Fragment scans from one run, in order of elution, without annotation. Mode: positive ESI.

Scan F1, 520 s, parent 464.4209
# m/z (Th),RelativeIntensity
133.085,0.14
177.111,0.11
195.122,0.29
196.124,0.05
341.342,0.05
447.404,1.00
448.405,0.29
449.412,0.05

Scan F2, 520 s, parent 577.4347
# m/z (Th),RelativeIntensity
115.074,0.05
115.111,0.18
117.090,0.09
147.122,0.05
173.153,0.12
174.151,0.05
175.131,0.07
227.199,0.10
228.193,0.06
231.194,0.05
233.172,0.15
262.206,0.05
269.719,0.11
270.221,0.08
328.254,0.05
330.235,0.06
347.282,0.06
356.778,0.07
385.808,0.06
541.412,0.05
568.562,0.07
568.933,1.00
569.434,0.54
569.930,0.18
571.416,0.10
571.913,0.09
572.407,0.06
575.381,0.05
575.417,0.08

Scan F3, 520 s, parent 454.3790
# m/z (Th),RelativeIntensity
91.053,0.08
104.057,0.09
105.068,0.16
107.085,0.08
111.043,0.43
112.050,0.09
116.058,0.07
117.069,0.12
121.070,0.09
123.040,0.08
132.054,0.09
133.061,0.08
134.105,0.15
135.080,0.17
137.095,0.08
143.084,0.10
147.068,0.08
161.094,0.21
162.099,0.08
163.105,0.08
171.139,0.08
179.106,0.73
180.108,0.21
196.131,0.14
197.118,0.08
201.094,0.09
203.149,0.08
239.142,0.09
319.287,0.09
321.148,0.08
375.343,0.10
415.359,0.17
416.356,0.09
436.378,1.00
437.335,0.08
437.383,0.35

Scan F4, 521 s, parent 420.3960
# m/z (Th),RelativeIntensity
127.146,0.04
133.085,0.25
141.161,0.06
151.096,0.86
152.098,0.05
253.289,0.05
341.339,0.06
403.376,1.00
404.380,0.33
405.379,0.04

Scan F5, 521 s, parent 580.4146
# m/z (Th),RelativeIntensity
115.112,0.16
117.090,0.20
173.153,0.37
174.156,0.06
175.133,0.07
214.153,0.10
231.194,0.13
243.174,0.05
269.718,0.07
270.220,0.09
272.194,0.13
272.697,0.07
298.739,0.07
301.220,0.05
301.718,0.05
327.761,0.06
347.282,0.07
568.933,0.65
569.433,0.48
569.935,0.34
570.440,0.06
571.409,0.23
571.912,0.21
572.418,0.13
577.447,0.96
577.948,1.00
578.446,0.67

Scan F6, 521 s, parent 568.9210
# m/z (Th),RelativeIntensity
115.110,0.55
117.090,0.20
173.152,1.00
175.132,0.25
185.133,0.09
193.061,0.09
215.146,0.09
231.196,0.37
232.200,0.13
233.175,0.16
241.198,0.16
251.185,0.18
269.719,0.27
270.221,0.33
272.199,0.24
289.237,0.13
295.190,0.11
298.737,0.29
301.218,0.13
310.216,0.10
327.760,0.18
330.241,0.15
347.280,0.12
348.276,0.10
359.253,0.15
370.265,0.09
395.306,0.10
405.320,0.15
414.815,0.14
423.324,0.12
429.272,0.11
463.360,0.15
465.340,0.09
483.357,0.16
549.412,0.10
566.439,0.09

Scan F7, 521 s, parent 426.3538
# m/z (Th),RelativeIntensity
95.050,0.58
99.076,0.50
123.111,0.47
145.098,0.47
155.088,0.55
170.107,0.60
189.085,0.65
205.949,0.72
209.129,0.47
213.080,0.52
218.195,0.58
225.166,0.50
236.150,0.52
239.228,1.00
246.194,0.47
267.060,0.58
321.158,0.47
359.072,0.52
375.345,0.55
381.312,0.50
407.246,0.47
424.316,0.50

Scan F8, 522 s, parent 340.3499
# m/z (Th),RelativeIntensity
95.081,0.13
105.032,0.50
111.117,0.16
163.075,1.00
171.106,0.13
181.084,0.12
191.022,0.15
203.180,0.12
215.140,0.13
232.892,0.12
251.012,0.12
277.025,0.18
298.306,0.13
311.217,0.12
337.111,0.08
338.105,0.59
338.276,0.12

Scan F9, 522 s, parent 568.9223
# m/z (Th),RelativeIntensity
115.111,0.60
117.093,0.28
173.153,1.00
174.156,0.16
175.131,0.17
185.130,0.08
214.153,0.12
231.194,0.24
232.193,0.11
233.171,0.38
241.205,0.12
243.175,0.11
264.270,0.10
269.719,0.43
270.217,0.21
272.197,0.16
277.178,0.13
289.232,0.28
291.214,0.13
298.741,0.28
299.733,0.12
307.740,0.08
327.755,0.28
338.268,0.10
347.280,0.16
349.253,0.12
356.783,0.22
363.064,0.08
369.265,0.09
405.316,0.12
423.326,0.09
444.847,0.09
463.364,0.10
549.414,0.10
565.361,0.10

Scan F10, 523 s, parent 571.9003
# m/z (Th),RelativeIntensity
115.110,0.22
173.153,1.00
174.156,0.10
175.131,0.11
214.154,0.18
227.202,0.11
231.193,0.39
233.170,0.23
234.177,0.13
243.175,0.14
249.205,0.11
251.182,0.12
264.270,0.15
269.715,0.12
270.215,0.17
272.197,0.31
279.196,0.13
280.261,0.11
289.240,0.10
290.243,0.13
298.742,0.21
299.242,0.13
301.219,0.17
301.718,0.14
317.172,0.11
327.762,0.11
356.781,0.13
357.284,0.12
405.319,0.15
445.311,0.10
463.362,0.11
503.337,0.11
552.493,0.24
568.933,0.69
569.432,0.71
569.933,0.31

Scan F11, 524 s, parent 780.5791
# m/z (Th),RelativeIntensity
115.111,0.61
117.090,0.29
153.133,0.30
163.110,0.30
166.066,0.29
173.152,0.72
175.083,0.39
175.132,0.50
220.144,0.29
231.196,0.59
233.154,0.30
243.943,0.30
257.240,0.39
269.712,0.63
273.207,0.33
278.255,0.34
283.295,0.41
290.230,0.34
292.872,0.34
301.215,0.32
337.102,0.29
352.187,0.32
365.136,1.00
366.136,0.43
371.251,0.33
407.250,0.57
417.269,0.29
461.254,0.30
478.353,0.34
601.422,0.30
619.441,0.54
647.484,0.30
749.550,0.41
777.549,0.54
778.545,0.58
778.650,0.39

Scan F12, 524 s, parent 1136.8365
# m/z (Th),RelativeIntensity
115.110,0.59
173.154,1.00
231.194,0.56
289.228,0.62
417.249,0.62
465.341,0.62
475.405,0.62
545.342,0.59
547.154,0.62
639.304,0.66
823.356,0.62
846.785,0.72
931.666,0.59
1120.829,0.59
1122.888,0.41

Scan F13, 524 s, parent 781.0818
# m/z (Th),RelativeIntensity
115.112,0.44
116.080,0.18
117.091,0.35
118.124,0.18
171.113,0.20
173.153,0.63
183.099,0.21
186.098,0.17
204.153,0.19
205.129,0.24
219.221,0.17
227.127,0.18
231.198,0.63
233.170,0.27
241.209,0.20
273.205,0.20
291.203,0.17
305.196,0.19
311.196,0.17
318.211,0.18
330.243,0.17
337.101,0.32
365.139,1.00
419.319,0.23
423.359,0.18
429.278,0.18
619.433,0.24
658.386,0.17
749.572,0.18
771.906,0.17
777.499,0.21
777.582,0.20
778.619,0.26
779.142,0.19
779.513,0.41
779.570,0.32

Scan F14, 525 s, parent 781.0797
# m/z (Th),RelativeIntensity
115.111,0.25
117.090,0.21
173.151,0.46
175.133,0.18
229.200,0.17
231.195,0.22
232.195,0.22
270.218,0.16
313.195,0.18
329.228,0.16
337.101,0.18
365.133,1.00
366.136,0.18
367.212,0.15
399.332,0.15
409.347,0.15
419.664,0.20
465.364,0.24
539.394,0.15
772.077,0.28
773.078,0.17
774.592,0.15
777.511,0.24
777.568,0.22
777.620,0.21
777.896,0.17
778.249,0.30
778.555,0.34
778.869,0.21
779.536,0.54
779.574,0.41

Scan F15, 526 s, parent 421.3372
# m/z (Th),RelativeIntensity
105.070,0.09
107.085,0.07
109.108,0.06
117.067,0.06
121.097,0.08
145.062,0.06
145.101,0.08
147.114,0.05
149.023,0.15
159.118,0.05
171.140,0.09
173.132,0.20
177.164,0.07
184.128,0.05
191.175,0.09
197.121,0.05
203.182,0.06
211.030,0.06
214.167,0.07
217.157,0.77
218.162,0.10
231.173,0.07
248.238,0.06
273.121,0.05
285.261,0.05
297.222,0.07
309.260,0.06
311.240,0.07
313.304,0.06
314.308,0.06
325.252,0.08
337.101,0.08
337.245,0.07
403.335,0.06
419.318,0.06
421.343,1.00

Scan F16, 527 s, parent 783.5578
# m/z (Th),RelativeIntensity
115.076,0.07
115.111,0.18
117.090,0.11
133.125,0.07
173.149,0.28
185.128,0.13
231.197,0.09
233.176,0.13
235.175,0.12
289.171,0.07
298.732,0.07
299.240,0.09
302.217,0.07
327.762,0.07
365.134,0.94
366.143,0.16
385.230,0.07
407.310,0.07
422.349,0.07
429.281,0.08
445.299,0.08
501.877,0.06
717.401,0.08
729.534,0.07
747.580,0.06
750.572,0.07
766.161,0.07
769.601,0.06
772.095,0.07
779.580,0.08
780.590,0.97
781.092,0.97
781.590,1.00

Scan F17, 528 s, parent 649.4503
# m/z (Th),RelativeIntensity
105.067,0.22
117.084,0.12
119.086,0.12
133.100,0.13
141.112,0.11
145.100,0.11
147.119,0.11
149.134,0.27
161.133,0.18
171.138,0.20
173.131,0.12
177.131,0.12
183.110,0.12
189.156,0.12
191.146,0.14
199.146,0.12
229.143,0.13
230.167,0.13
247.140,0.12
252.163,0.14
261.147,0.18
279.231,0.12
283.263,0.41
303.198,0.12
337.102,1.00
338.103,0.20
357.215,0.13
361.247,0.20
411.364,0.23
412.366,0.15
423.362,0.16
429.368,0.15
611.479,0.13
635.663,0.12
647.449,0.41
647.466,0.25

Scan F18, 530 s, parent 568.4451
# m/z (Th),RelativeIntensity
111.079,0.08
121.098,0.04
125.058,0.06
125.097,0.05
133.101,0.05
139.111,0.04
151.112,0.06
153.090,0.07
158.092,0.03
167.107,0.06
169.086,0.05
183.100,0.21
184.102,0.04
195.099,0.15
196.101,0.05
213.111,0.12
214.158,0.05
259.169,0.07
277.179,0.39
278.180,0.09
295.190,1.00
296.192,0.17
297.194,0.03
409.351,0.03

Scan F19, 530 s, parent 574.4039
# m/z (Th),RelativeIntensity
108.934,0.16
116.048,0.16
117.093,0.16
125.091,0.19
159.117,0.17
167.103,0.15
173.152,0.16
174.151,0.15
175.157,0.20
187.151,0.18
201.159,0.16
214.153,0.21
217.122,0.17
217.169,0.16
227.201,1.00
231.197,0.19
233.178,0.28
235.133,0.31
264.267,0.15
265.254,0.16
269.254,0.16
290.227,0.15
309.284,0.19
317.174,0.80
318.177,0.34
319.184,0.16
333.285,0.17
342.255,0.16
385.337,0.18
389.360,0.16
430.375,0.18
507.352,0.16
509.971,0.22
529.492,0.16
539.446,0.21
571.427,0.18

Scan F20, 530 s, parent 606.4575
# m/z (Th),RelativeIntensity
107.103,0.24
109.098,0.25
125.095,0.25
173.156,1.00
189.168,0.30
231.196,0.50
235.138,0.26
269.726,0.28
270.228,0.28
272.194,0.28
283.257,0.38
290.217,0.26
295.227,0.42
299.744,0.32
392.788,0.29
451.798,0.25
463.413,0.27
474.031,0.25
563.378,0.25
588.338,0.25
589.480,0.40
590.459,0.40
592.426,0.26
597.954,0.66
598.451,0.71
598.958,0.99
600.443,0.63
600.925,0.27
603.470,0.34
604.452,0.78

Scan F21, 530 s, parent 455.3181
# m/z (Th),RelativeIntensity
115.075,0.08
119.085,0.08
140.101,0.07
151.072,0.13
155.108,0.07
156.995,0.08
175.015,1.00
193.025,0.14
195.119,0.09
201.156,0.08
215.190,0.11
216.814,0.07
249.160,0.08
262.113,0.07
315.176,0.10
323.289,0.09
349.171,0.09
373.937,0.08
395.362,0.09
407.354,0.07
414.377,0.05
432.410,0.09
434.252,0.08
437.386,0.08
453.352,0.06

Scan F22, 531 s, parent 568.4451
# m/z (Th),RelativeIntensity
125.095,0.05
133.097,0.05
139.076,0.03
139.111,0.04
145.098,0.04
149.095,0.03
151.109,0.07
153.090,0.06
167.104,0.06
183.101,0.08
195.100,0.24
213.110,0.07
259.168,0.04
277.179,0.26
278.181,0.05
293.172,0.04
295.190,1.00
296.192,0.20
297.192,0.05

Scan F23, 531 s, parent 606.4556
# m/z (Th),RelativeIntensity
115.111,0.26
117.089,0.26
173.150,0.55
175.129,0.13
215.155,0.11
227.182,0.10
231.198,0.13
233.171,0.16
272.202,0.18
279.194,0.12
283.265,0.14
291.218,0.10
298.739,0.14
356.780,0.32
365.137,0.10
371.151,0.10
395.362,0.11
423.365,0.13
563.373,0.11
597.952,1.00
598.453,0.56
598.952,0.27
599.448,0.15
599.954,0.10
600.432,0.15
600.934,0.31
603.357,0.10
603.417,0.20
604.452,0.13
604.547,0.16

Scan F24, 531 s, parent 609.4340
# m/z (Th),RelativeIntensity
115.113,0.05
135.117,0.06
173.153,0.19
231.196,0.05
243.178,0.05
247.243,0.05
269.717,0.09
283.260,0.11
289.230,0.05
293.171,0.05
298.734,0.06
299.245,0.06
311.188,0.05
327.758,0.07
365.128,0.05
405.352,0.09
423.359,0.64
424.365,0.16
425.372,0.08
429.274,0.07
538.426,0.05
543.392,0.05
594.542,0.05
597.954,0.23
598.456,0.18
598.958,0.18
599.463,0.06
599.960,0.05
600.429,0.15
601.433,0.06
606.468,0.64
606.970,1.00
607.469,0.47

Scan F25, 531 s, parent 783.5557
# m/z (Th),RelativeIntensity
115.111,0.12
117.091,0.10
141.107,0.03
145.122,0.05
159.136,0.04
173.154,0.12
174.154,0.06
175.132,0.05
231.192,0.16
233.172,0.09
234.174,0.04
243.217,0.04
337.108,0.06
365.137,0.39
366.138,0.14
367.136,0.04
429.280,0.04
471.341,0.07
489.323,0.04
529.307,0.05
603.398,0.03
737.504,0.04
772.584,0.07
773.080,0.07
773.585,0.05
775.054,0.06
778.871,0.04
779.546,0.04
780.593,0.91
780.837,0.04
781.095,1.00
781.264,0.04
781.598,0.46
781.728,0.04

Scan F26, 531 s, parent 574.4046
# m/z (Th),RelativeIntensity
94.066,0.19
98.954,0.19
115.075,0.21
115.112,0.20
133.084,0.17
175.128,0.19
185.112,0.28
189.109,0.16
195.122,0.21
215.140,0.16
227.199,0.83
228.201,0.22
231.200,0.18
255.209,0.20
261.109,0.17
263.198,0.20
269.209,0.18
269.722,0.16
277.216,0.34
279.195,0.18
281.217,0.20
289.134,0.18
297.201,0.18
317.171,1.00
320.179,0.16
327.190,0.19
377.290,0.16
405.318,0.17
463.336,0.17
509.980,0.20
519.443,0.17
531.411,0.20
537.999,0.19
539.422,0.21
558.523,0.16
572.416,0.17

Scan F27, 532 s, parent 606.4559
# m/z (Th),RelativeIntensity
115.077,0.06
115.110,0.22
117.090,0.21
171.139,0.06
173.153,0.48
175.131,0.07
231.195,0.06
232.191,0.07
233.174,0.08
241.203,0.08
269.718,0.25
289.230,0.07
290.223,0.08
298.740,0.12
299.244,0.07
327.760,0.15
328.271,0.09
356.784,0.07
365.135,0.06
366.137,0.09
423.360,0.16
463.360,0.09
597.954,1.00
598.456,0.84
598.959,0.24
599.452,0.16
600.434,0.28
600.934,0.25
601.938,0.09

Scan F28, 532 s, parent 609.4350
# m/z (Th),RelativeIntensity
115.110,0.09
116.114,0.04
117.089,0.10
173.153,0.19
175.129,0.03
176.133,0.04
231.193,0.07
233.175,0.03
243.181,0.03
269.722,0.09
270.221,0.05
283.263,0.06
289.236,0.04
293.177,0.04
298.740,0.05
301.220,0.04
327.763,0.05
356.779,0.05
405.343,0.07
423.361,0.96
424.363,0.24
425.373,0.05
597.955,0.32
598.453,0.28
598.958,0.10
599.468,0.06
600.431,0.10
600.929,0.04
601.430,0.08
606.468,0.88
606.968,1.00
607.468,0.44

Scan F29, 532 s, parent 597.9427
# m/z (Th),RelativeIntensity
115.111,0.33
117.092,0.12
151.072,0.09
167.107,0.11
173.154,0.52
175.130,0.17
183.098,0.11
195.136,0.14
212.179,0.10
213.118,0.10
214.155,0.23
217.157,0.10
231.193,0.27
232.200,0.14
233.175,0.27
235.168,0.10
241.198,0.14
251.184,0.10
261.148,0.09
261.202,0.11
269.718,0.27
277.176,0.15
290.237,0.13
295.190,0.50
296.194,0.10
298.739,0.29
301.224,0.14
307.737,0.14
317.172,0.55
318.170,0.19
327.759,0.14
347.278,0.11
384.347,0.09
407.313,0.10
595.472,0.18
597.951,1.00

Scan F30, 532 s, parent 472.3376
# m/z (Th),RelativeIntensity
105.070,0.14
119.092,0.12
137.007,0.12
143.102,0.15
168.997,0.12
171.133,0.14
175.015,1.00
189.091,0.14
193.028,0.10
200.035,0.11
215.103,0.35
233.117,0.13
277.152,0.13
285.273,0.11
315.170,0.12
329.091,0.12
343.927,0.11
350.168,0.12
365.135,0.15
423.334,0.13
454.409,0.12
455.318,0.17
456.337,0.17
469.209,0.17
469.372,0.12

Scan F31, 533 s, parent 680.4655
# m/z (Th),RelativeIntensity
119.085,0.06
121.063,0.04
137.132,0.05
149.125,0.04
159.116,0.04
175.009,0.04
251.046,0.15
327.076,0.28
328.078,0.11
337.102,0.17
338.107,0.10
361.249,0.04
365.132,0.35
366.137,0.11
378.340,0.04
381.224,0.04
383.139,0.36
384.142,0.05
403.207,0.04
412.385,0.04
439.201,0.47
440.205,0.11
441.201,0.05
492.465,0.04
495.262,0.30
496.273,0.11
607.382,0.05
662.607,0.09
663.452,1.00
664.453,0.33
665.460,0.10
665.573,0.04
677.453,0.04
677.528,0.08
678.494,0.05
680.471,0.09

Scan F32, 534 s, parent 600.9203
# m/z (Th),RelativeIntensity
115.111,0.37
117.090,0.19
173.152,0.78
174.157,0.20
185.129,0.15
203.169,0.14
214.154,0.30
231.196,0.17
233.173,0.28
241.198,0.12
243.178,0.24
261.143,0.20
269.717,0.38
270.220,0.11
272.198,0.20
289.235,0.20
290.234,0.13
291.214,0.15
298.737,0.34
299.243,0.14
299.740,0.13
301.219,0.26
317.171,0.58
318.172,0.25
327.247,0.11
327.756,0.13
328.259,0.20
330.237,0.20
356.790,0.13
365.133,0.17
405.321,0.11
407.300,0.13
487.334,0.13
597.955,0.71
598.452,1.00
598.955,0.54

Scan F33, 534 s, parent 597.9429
# m/z (Th),RelativeIntensity
115.111,0.21
117.092,0.12
173.153,0.66
174.156,0.06
175.133,0.12
185.132,0.05
214.154,0.12
221.155,0.05
231.194,0.32
232.196,0.07
233.172,0.13
239.163,0.06
241.201,0.07
243.174,0.07
251.186,0.06
269.718,0.26
272.197,0.07
289.237,0.12
291.213,0.05
295.189,0.17
296.196,0.04
298.737,0.13
299.240,0.05
301.214,0.08
301.721,0.05
317.170,0.24
318.176,0.06
327.761,0.06
328.262,0.06
330.238,0.05
397.379,0.07
405.320,0.07
560.505,0.06
594.475,0.11
595.470,0.06
597.951,1.00

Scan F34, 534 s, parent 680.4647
# m/z (Th),RelativeIntensity
113.092,0.04
117.985,0.04
149.093,0.06
233.169,0.06
236.202,0.04
251.048,0.08
279.159,0.04
291.183,0.04
298.743,0.04
327.076,0.34
328.082,0.22
337.104,0.27
364.171,0.08
365.136,0.56
366.137,0.15
367.142,0.05
383.140,0.48
383.240,0.04
384.143,0.11
385.140,0.06
439.202,0.64
440.202,0.20
441.215,0.05
495.265,0.33
496.273,0.07
497.267,0.04
578.455,0.04
607.393,0.12
607.465,0.04
608.388,0.09
662.605,0.07
663.451,1.00
664.456,0.42
665.456,0.08
677.405,0.04
677.461,0.06

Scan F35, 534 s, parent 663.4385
# m/z (Th),RelativeIntensity
123.082,0.09
141.119,0.08
165.094,0.08
193.128,0.08
201.092,0.09
215.157,0.10
230.176,0.08
231.151,0.08
232.189,0.08
251.044,0.15
252.052,0.08
292.715,0.09
307.104,0.13
307.134,0.09
322.988,0.08
327.077,0.59
328.083,0.22
331.150,0.08
341.299,0.17
364.296,0.08
365.132,0.17
377.225,0.14
377.301,0.08
383.141,1.00
384.145,0.14
393.265,0.08
439.201,0.39
440.204,0.20
495.269,0.11
551.322,0.12
553.324,0.13
607.390,0.33
608.387,0.16
621.439,0.09
661.459,0.30
661.500,0.08

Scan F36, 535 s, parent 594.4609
# m/z (Th),RelativeIntensity
105.071,0.15
115.112,0.40
117.091,0.29
139.074,0.15
149.097,0.15
151.111,0.16
153.087,0.15
155.108,0.17
157.085,0.16
167.105,0.27
168.111,0.12
173.153,1.00
175.133,0.37
191.163,0.17
213.113,0.16
231.195,0.63
233.175,0.35
239.165,0.18
256.243,0.12
257.227,0.12
259.170,0.29
277.178,0.52
289.232,0.23
291.214,0.20
293.174,0.15
295.189,0.83
296.189,0.32
347.281,0.23
365.290,0.15
397.384,0.33
398.387,0.13
482.347,0.18
483.362,0.13
575.442,0.14
591.454,0.26
592.461,0.17

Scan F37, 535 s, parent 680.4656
# m/z (Th),RelativeIntensity
251.044,0.07
307.113,0.04
327.076,0.33
328.081,0.05
337.103,0.18
338.100,0.03
339.117,0.03
363.251,0.05
365.134,0.31
366.138,0.09
383.140,0.31
384.142,0.12
439.200,0.38
440.205,0.11
495.266,0.15
496.261,0.10
551.322,0.05
607.386,0.12
608.399,0.04
647.490,0.03
663.454,1.00
664.458,0.57
665.456,0.17
677.447,0.05

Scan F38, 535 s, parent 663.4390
# m/z (Th),RelativeIntensity
111.080,0.11
115.116,0.12
116.080,0.12
119.085,0.21
140.037,0.11
147.117,0.27
167.103,0.12
193.119,0.11
229.106,0.11
251.045,0.27
267.129,0.12
307.114,0.26
307.162,0.12
327.077,1.00
328.080,0.33
329.315,0.11
339.264,0.12
361.244,0.14
366.816,0.12
377.233,0.14
383.139,0.86
384.141,0.40
388.258,0.11
401.373,0.11
439.200,0.73
439.246,0.11
440.206,0.33
485.405,0.12
521.425,0.12
551.338,0.26
552.340,0.17
607.390,0.78
608.394,0.28
624.461,0.16
625.457,0.12
661.467,0.24

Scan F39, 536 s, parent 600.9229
# m/z (Th),RelativeIntensity
115.111,0.43
117.090,0.32
118.093,0.14
173.152,1.00
174.158,0.21
175.131,0.19
185.131,0.16
212.180,0.17
214.155,0.28
231.192,0.38
233.174,0.46
234.178,0.15
241.191,0.16
243.177,0.18
261.142,0.20
269.719,0.39
270.218,0.13
272.198,0.42
272.698,0.12
289.232,0.25
298.738,0.29
300.239,0.13
301.215,0.28
301.722,0.13
302.211,0.11
311.217,0.11
317.174,0.36
318.174,0.22
327.763,0.26
330.236,0.17
346.207,0.12
347.276,0.11
597.427,0.13
597.954,0.62
598.454,0.80
598.955,0.64

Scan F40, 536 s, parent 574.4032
# m/z (Th),RelativeIntensity
95.086,0.24
97.098,0.24
105.074,0.21
107.050,0.23
107.084,0.22
109.106,0.23
111.122,0.24
113.094,0.21
117.091,0.24
123.042,0.27
126.124,0.21
147.100,0.29
179.153,0.25
203.146,0.23
225.107,0.22
227.198,0.57
231.118,0.21
245.010,0.22
249.216,0.25
254.184,0.23
286.237,0.22
291.180,0.23
295.227,0.30
296.910,0.22
317.172,1.00
317.825,0.22
319.188,0.53
333.121,0.24
357.415,0.29
387.307,0.23
397.349,0.40
450.396,0.22
480.067,0.24
537.401,0.58
539.434,0.33
572.442,0.28

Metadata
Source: Homo sapiens
Mass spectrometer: maXis
Preparation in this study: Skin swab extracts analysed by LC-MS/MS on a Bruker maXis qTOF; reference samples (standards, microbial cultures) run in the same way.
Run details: material: skin swab
Title: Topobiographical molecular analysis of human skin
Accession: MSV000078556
